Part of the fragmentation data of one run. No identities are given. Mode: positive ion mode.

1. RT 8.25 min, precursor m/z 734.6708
734.6726(100.0);184.0733(96.5);88.1135(33.7);674.4761(10.5);593.5912(8.5);628.6075(4.7);336.1862(3.7)

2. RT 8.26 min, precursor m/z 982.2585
982.2573(100.0);371.1009(16.5);355.0703(14.5);445.1192(11.3);429.0879(8.0);341.0184(4.7);281.0528(4.1);519.1346(2.2);503.1082(1.8);297.0846(1.7);
266.9977(1.6);223.0645(0.8);521.1191(0.6);870.6870(0.6);595.1282(0.5);207.0316(0.5);415.0438(0.5)

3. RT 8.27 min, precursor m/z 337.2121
59.0626(100.0);337.2121(67.6);279.1093(2.4);320.2051(2.0)

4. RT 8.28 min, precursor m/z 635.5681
617.6050(100.0);250.2509(17.5);251.2542(13.1);599.5901(8.4);617.5450(4.3);616.6038(3.1);353.3034(2.9);268.2634(2.9);269.2670(2.5);339.2858(2.3);
238.2533(2.1);239.2542(2.0)

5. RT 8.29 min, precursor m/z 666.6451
631.5556(100.0);649.5643(28.9);342.3085(15.6);341.3004(14.2);365.2950(12.8);364.2918(11.9);343.3096(9.8);340.2915(6.7);363.2889(5.6);290.2567(4.4);
314.2772(4.2);339.2879(4.1);366.3083(4.1);367.3080(3.7);630.5482(3.7);648.6228(3.3);392.3228(3.0);313.2737(3.0);393.3296(2.8);291.2616(2.5);
395.3148(2.5);289.2516(2.3);629.5425(2.1)

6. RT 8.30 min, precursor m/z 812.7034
794.6842(100.0);812.6916(55.2);632.6332(47.0);264.2690(19.3);614.6208(12.7);650.6457(7.0);184.0727(3.7);292.2995(3.0);616.6382(2.4);627.5310(2.2)

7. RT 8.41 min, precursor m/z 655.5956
550.4896(100.0);382.3040(46.1);384.3176(33.9);356.2863(32.4);410.3316(31.9);381.2988(29.8);637.6311(29.8);355.2829(28.0);383.3113(27.2);409.3291(19.2);
578.5292(18.3);620.5657(13.8);549.4866(9.0);638.5411(7.3);637.5367(6.3);638.3151(5.5);265.2559(5.3);59.0635(5.0);383.3332(4.4)

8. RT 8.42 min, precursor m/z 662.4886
339.2879(100.0);644.6263(99.3);627.5369(71.9);341.3017(70.8);645.5526(30.1);287.2347(15.7);361.2839(14.7);289.2480(13.2);380.3184(13.2);271.2484(11.1);
626.6266(9.6);626.5896(9.0);363.2923(8.6);259.2401(7.8);277.2750(7.2);278.2796(7.1);407.3739(6.3);263.2552(6.3);660.4360(6.2);408.3801(5.8);
276.2628(5.6);203.1761(5.5);628.6015(4.8);269.2291(4.7)

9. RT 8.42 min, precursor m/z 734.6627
184.0728(100.0);734.6622(59.3);88.1128(21.8);185.0787(6.6);86.0715(3.8);593.5853(3.2);732.2427(2.5)

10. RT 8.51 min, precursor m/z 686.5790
391.2820(100.0);279.1573(37.7);149.0218(27.1);205.0850(7.2);668.6158(6.3);167.0342(6.2);651.5831(5.8);113.1332(5.2);408.3038(4.6);409.3302(4.4);
381.3100(3.7)

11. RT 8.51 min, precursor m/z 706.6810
706.6797(100.0);59.0635(10.7);630.6170(3.0);671.5862(1.6);689.5948(1.6);184.0713(1.3);409.3327(1.1);407.3230(1.1);648.6282(1.0);601.5206(0.8);
381.3004(0.8);264.2686(0.6)

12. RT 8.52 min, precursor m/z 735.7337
735.7275(100.0);88.1131(16.4);630.6185(13.1);184.0731(7.4);648.6280(5.0);264.2674(2.0);675.5339(1.7);733.3693(1.2);700.6553(1.0);364.2122(0.9);
702.5025(0.9);612.6129(0.7);59.0616(0.7);612.6313(0.6);634.5318(0.6);185.0731(0.5);700.5975(0.5)

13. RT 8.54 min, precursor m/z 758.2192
758.2200(100.0);281.0513(18.3);503.1066(15.2);429.0879(9.9);341.0179(8.4);415.0353(5.7);355.0690(5.5);221.0834(3.7);147.0649(2.1);326.9658(1.7);
207.0313(1.6);266.9960(1.1);295.1045(1.0);184.0721(0.8);741.1982(0.7);475.0061(0.6);755.7849(0.5);369.1228(0.5)

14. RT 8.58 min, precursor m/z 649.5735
631.6195(100.0);262.2523(18.6);263.2555(14.1);613.6078(10.6);264.2689(5.2);265.2715(3.7);280.2628(2.9);281.2671(2.2);630.6169(2.2)

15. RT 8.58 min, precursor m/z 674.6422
674.6353(100.0);656.6325(97.4);262.2501(15.5);290.2830(15.1);638.6214(10.3);264.2674(3.6);308.2961(2.2)

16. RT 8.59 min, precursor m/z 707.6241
602.5195(100.0);410.3333(73.0);409.3286(54.2);408.3181(51.8);59.0632(38.7);407.3144(37.7);644.6279(25.2);429.2368(18.3);382.3047(16.9);381.3005(15.8);
630.6105(14.1);601.5125(14.0);631.6169(10.3);436.3487(10.2);690.5858(8.1);662.6686(7.3);690.5584(7.3);435.3415(6.9);278.2811(6.2);648.6316(5.5);
263.2355(5.0);317.1178(4.8);264.2444(4.7);662.6378(4.6);630.5688(4.5);262.2511(4.4);612.5934(4.0);184.0713(4.0);672.5532(3.5);574.4909(3.4);
606.6314(3.3);265.2511(3.2);689.5748(2.8);339.2827(2.6)

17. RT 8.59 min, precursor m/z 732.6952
732.6901(100.0);184.0736(57.6);715.6074(10.2);672.5898(5.8);59.0627(5.5);630.6147(4.6);697.5862(4.1);656.6479(3.7);674.6197(3.6);672.6358(3.6);
631.6130(2.5);656.6099(2.4);478.3217(2.3);547.3214(2.3);386.3541(2.1)

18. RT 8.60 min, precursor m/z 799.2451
799.2505(100.0);391.2809(21.1);392.2871(11.9);695.6265(7.1);59.0650(5.2);149.0217(4.5);659.5427(2.6);391.3043(2.0);184.0742(1.8);392.8676(1.3);
280.1674(1.1);695.5807(0.9)

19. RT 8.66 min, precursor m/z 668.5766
650.6412(100.0);633.5693(66.6);668.5782(18.9);632.6298(12.5);342.3063(9.3);282.2791(7.9);369.3080(7.8);300.2887(7.4);343.3151(6.5);395.3155(6.3);
264.2678(6.2);397.3353(4.9);340.2914(4.9);318.2959(4.6);368.3876(4.6);341.2978(4.2);651.5822(4.2);367.3151(3.8);666.5291(3.3);368.3246(2.9);
366.3065(2.8);339.2824(2.8);549.4926(2.6);577.5148(2.5);563.5078(2.5);341.3167(2.4);265.2496(2.3);383.3201(2.2);632.5398(2.0)

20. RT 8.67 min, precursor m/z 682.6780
665.4608(100.0);682.6764(67.1);609.3954(24.4);647.5863(17.1);553.3344(13.1);665.5847(10.7);497.2762(8.3);59.0630(6.8);552.3318(5.7);496.2693(5.3);
608.3872(4.9);441.2158(3.6);383.3358(3.1);381.3290(2.8);619.6179(2.6);368.3224(2.2)

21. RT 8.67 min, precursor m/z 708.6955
708.6932(100.0);663.4526(10.2);59.0629(7.2);607.3860(5.6);411.3325(3.1);551.3329(2.7);603.5239(2.3);410.3306(2.0);408.3231(1.7);632.6332(1.7);
691.4771(1.7);645.6310(1.7);495.2706(1.6);650.6396(1.6);691.5949(1.4);495.2887(1.4);264.2633(1.3);436.3428(1.3);673.5756(1.1);663.4993(1.1);
631.6197(0.9);383.1414(0.9);663.6581(0.9);410.3613(0.9);602.5416(0.9);603.5499(0.8);409.3282(0.7);657.5963(0.7);439.2054(0.7);409.3396(0.7);
551.3701(0.7);673.5557(0.6);606.6139(0.6);385.3368(0.6);602.4971(0.6);593.5482(0.6)

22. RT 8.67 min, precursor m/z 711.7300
711.7286(100.0);383.3326(22.1);624.6382(14.1);88.1155(13.4);624.6182(9.0);606.5916(7.1);603.5259(7.1);409.3311(6.3);431.3126(6.0);59.0636(5.9);
709.3594(5.1);651.6161(4.9);676.5720(3.7)

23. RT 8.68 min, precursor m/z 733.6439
733.6337(100.0);184.0737(15.6);59.0625(6.2);185.0742(3.3);409.3342(3.0);628.5422(2.9);407.3197(2.6);698.6015(2.3);656.6140(2.2);632.6137(2.2);
410.3383(2.0);71.0622(1.9);632.6477(1.6);408.3141(1.5);716.5971(1.5);436.3556(1.4);464.3828(1.2);715.6408(1.2);627.5164(1.1);731.2172(1.0);
434.3570(1.0);149.1328(0.9);716.5784(0.9);682.4292(0.8);381.2960(0.8);673.6528(0.8);592.6244(0.8)

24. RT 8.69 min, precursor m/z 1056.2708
1056.2798(100.0);371.1003(16.6);355.0712(16.4);429.0801(9.2);445.1207(8.7);281.0484(7.1);341.0192(6.2);603.5379(5.4);603.5155(5.1);503.0984(5.0);
519.1491(4.4);872.7163(3.8);445.1014(2.9);519.1216(2.2);326.9595(1.4);221.0817(1.4);297.0827(1.4);577.1050(1.1);1039.8195(0.5)

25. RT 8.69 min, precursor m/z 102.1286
102.1280(100.0);60.0469(58.7);60.0834(26.8);58.0682(4.6);74.0969(2.6);84.0821(1.5);57.0740(1.2)

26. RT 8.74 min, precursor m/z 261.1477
98.9745(100.0);200.0573(42.8);158.9982(38.1);99.9753(34.6);140.0031(32.8);201.0659(28.6);201.0023(28.6);220.0564(22.5);160.0435(19.1);244.1520(15.8);
141.0024(12.0);242.9680(7.9)

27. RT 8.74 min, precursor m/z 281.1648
151.0283(100.0);150.0261(69.9);149.0234(54.7);281.1660(25.7);207.0927(15.5);206.0895(7.4);121.0279(3.4);122.0347(3.3);123.0332(2.6);205.0841(2.6)

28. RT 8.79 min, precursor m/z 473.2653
473.2659(100.0);413.2757(18.5);59.0630(12.0);413.2461(11.8);105.0709(2.5);414.2854(1.7);336.9192(1.5)

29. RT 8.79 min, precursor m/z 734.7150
184.0723(100.0);410.3292(52.2);629.5411(35.5);411.3400(32.9);409.3283(24.9);717.5917(18.6);59.0638(14.9);435.3415(11.9);452.4150(10.8);434.3353(9.7);
369.3443(8.3);717.5291(7.9);369.3550(6.7);699.6188(6.7);205.1960(6.5);658.6230(6.5);290.2661(6.5);185.0751(6.2);628.5378(5.3);124.9945(5.2);
506.4579(4.7);340.3033(4.7);732.2924(4.6);465.4192(4.5);676.6683(4.4);658.6733(4.3);289.2522(4.3)

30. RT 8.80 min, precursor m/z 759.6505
759.6512(100.0);184.0724(66.8);618.6232(15.4);674.5707(9.7);504.4563(8.4);654.5640(7.2);185.0737(6.5);757.1213(3.8);723.5473(3.8);341.0184(3.4);
410.3275(2.8);97.0717(2.8)

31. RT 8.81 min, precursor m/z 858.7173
858.7114(100.0);823.6744(28.3);575.4999(12.0);573.4841(7.1);717.6654(5.8);841.6849(4.8);587.4709(4.7);561.4511(4.2);535.4340(4.0);547.4673(3.7);
601.5154(3.4);696.6946(3.2);559.4329(3.1);184.0727(2.9);599.5042(2.8);563.4648(2.7);589.4873(2.6);545.4517(2.0);547.4949(1.8);603.5352(1.7);
678.6802(1.7);231.1752(1.3);577.5262(1.3);541.4194(1.3);311.2560(1.2);569.4691(1.1);805.6577(1.0);339.2895(1.0);521.4559(1.0);597.4938(1.0);
561.4896(0.8);571.4908(0.8);213.1667(0.8);571.4664(0.8);798.6221(0.8);715.6699(0.8)

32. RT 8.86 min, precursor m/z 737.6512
88.1125(100.0);632.6315(74.7);650.6423(36.7);264.2682(11.5);702.5722(7.6);720.5271(5.4);614.6250(5.2);702.5999(4.1);660.6589(3.1);59.0634(2.9)

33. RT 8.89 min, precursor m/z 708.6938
409.3302(100.0);603.5331(63.7);59.0628(5.5);691.5814(3.9);265.2506(3.9);437.3597(3.3);575.5002(2.1);632.6335(2.0)

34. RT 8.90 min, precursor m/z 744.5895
709.6079(100.0);727.6210(87.5);744.5807(87.2);603.5285(45.7);197.0804(14.2);421.3651(13.1);339.2877(12.5);445.3658(9.4);367.3169(7.3);417.3370(6.7);
371.3307(6.2);727.5538(6.2);629.5486(4.9);726.6755(4.8);363.2903(4.7);311.2934(4.4);325.2912(3.8);443.3404(3.7);605.5444(3.5);427.3576(2.7);
184.0763(2.5);245.2281(2.5);381.3189(2.1);311.2580(2.1)

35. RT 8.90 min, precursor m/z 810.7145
810.7064(100.0);523.4708(53.7);521.4568(21.5);549.4872(17.9);537.4536(16.5);750.6124(16.3);547.4719(12.0);551.4996(11.4);184.0728(10.0);519.4374(8.0);
565.4761(7.5);775.6833(7.1);577.5189(6.8);793.6734(6.2);493.4218(5.0);539.4615(4.6);751.5124(4.1);627.5244(3.5);511.4319(3.5);792.6949(3.2);
538.4564(3.2);564.4631(3.2);793.7125(3.0);567.4854(2.4);510.4221(2.3);605.5354(2.0);751.5392(2.0);751.5701(2.0);690.5209(1.9);750.5615(1.9);
793.5461(1.8);313.2780(1.7);749.6165(1.7);553.5150(1.6);538.4256(1.6);519.4601(1.6)

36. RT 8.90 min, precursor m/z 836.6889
549.4863(100.0);547.4695(91.2);801.6920(83.3);575.5024(36.6);565.4745(28.6);537.4434(28.1);819.7008(20.7);519.4410(20.6);563.4677(18.4);591.4990(16.9);
545.4526(13.6);521.4518(11.3);573.4872(10.4);536.4397(8.6);577.5129(8.2);564.4706(6.9);603.5303(6.5);783.6906(5.4);672.6194(4.9);576.5131(4.0);
651.5414(3.3);759.5847(3.2);535.4293(3.1);551.4959(3.1);604.5339(2.9);776.5801(2.9);776.6221(2.9);311.2581(2.8);550.4966(2.6);523.4564(2.4);
605.5303(2.3);548.4775(2.3);593.5104(2.1)

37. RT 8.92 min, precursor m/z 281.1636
151.0284(100.0);150.0263(80.4);149.0225(57.0);281.1649(26.2);207.0909(19.1);206.0892(8.8);121.0269(3.6);122.0310(3.4);123.0363(3.3);205.0895(2.7)

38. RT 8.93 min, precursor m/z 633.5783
264.2689(100.0);265.2721(77.2);615.6274(37.4);282.2799(15.6);283.2820(11.5);252.2680(10.9);603.6257(10.0);253.2721(6.5);369.3924(3.0);368.3885(2.3)

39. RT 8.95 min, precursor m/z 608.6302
608.6303(100.0);590.6177(21.6);268.2972(15.2);340.3588(5.6);240.2683(5.4);286.3096(2.7);368.3983(2.0);591.3661(1.4);606.6807(1.2);591.6210(1.2);
339.2888(1.1);368.3786(0.7);573.4850(0.7);313.1427(0.6);552.3311(0.5);591.5875(0.5)

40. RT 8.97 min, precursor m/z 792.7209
651.5314(100.0);88.1128(49.0);575.4985(30.6);129.1052(15.6);549.4884(13.7);603.5349(13.7);749.5066(13.3);732.5973(12.7);775.6800(12.7);607.5584(12.3);
774.7172(11.9);184.0735(11.9);775.7048(9.9);734.5695(9.7);732.6213(9.3);672.6317(9.3);443.2662(8.1);102.1291(7.9);707.5972(7.6);523.4685(7.2);
757.6743(7.1);535.4483(6.9);749.4758(5.9);519.4454(5.9);739.5514(5.8);59.0635(5.8);726.5908(5.8);130.1079(5.7);607.5830(5.3);732.6573(5.0);
493.4114(4.8);439.3346(4.5);164.0065(4.4);493.3927(4.1);550.4888(4.0);762.5403(3.5)

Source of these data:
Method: positive mode QTOF
Run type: pooled QC
Project: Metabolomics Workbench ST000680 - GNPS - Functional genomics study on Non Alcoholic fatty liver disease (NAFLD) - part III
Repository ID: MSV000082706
